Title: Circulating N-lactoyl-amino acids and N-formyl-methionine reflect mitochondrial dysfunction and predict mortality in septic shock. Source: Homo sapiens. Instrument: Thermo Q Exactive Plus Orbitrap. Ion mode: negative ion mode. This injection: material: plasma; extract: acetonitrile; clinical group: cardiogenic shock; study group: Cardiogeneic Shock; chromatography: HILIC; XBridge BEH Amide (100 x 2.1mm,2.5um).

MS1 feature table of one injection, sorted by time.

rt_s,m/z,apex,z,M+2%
93,136.972,7.2e5,-,-
93,155.071,6.4e5,-,-
93,130.931,5.6e5,-,-
93,134.025,4.8e5,-,-
93,137.035,4.6e5,-,-
93,766.539,4.1e5,1,22
93,814.560,3.0e5,1,-
93,827.593,2.6e5,1,-
93,748.528,2.3e5,-,-
93,750.544,2.0e5,-,-
93,722.514,2.0e5,-,-
93,171.012,1.8e5,-,-
93,80.965,1.1e5,-,-
93,298.120,9.1e4,-,-
93,747.516,8.0e4,-,-
94,799.561,9.6e5,1,-
94,429.301,5.1e5,-,-
94,284.223,2.7e5,-,-
94,764.522,2.6e5,-,-
94,225.125,2.2e5,-,-
94,218.013,1.1e5,-,-
94,301.166,8.2e4,-,-
95,167.035,6.5e5,-,-
95,246.075,3.4e5,-,-
95,241.145,3.4e5,-,-
95,714.508,3.3e5,-,-
95,742.542,2.6e5,-,-
95,239.129,1.3e5,-,-
96,121.102,9.6e5,-,-
96,163.076,8.1e5,-,-
96,224.971,7.8e5,-,-
96,509.289,7.4e5,-,-
96,163.040,7.3e5,-,-
96,211.134,6.8e5,-,-
96,221.082,6.6e5,-,-
96,315.254,5.8e5,-,-
96,253.145,5.6e5,-,-
96,84.951,4.7e5,-,-
96,507.273,4.7e5,-,-
96,537.416,4.4e5,1,-
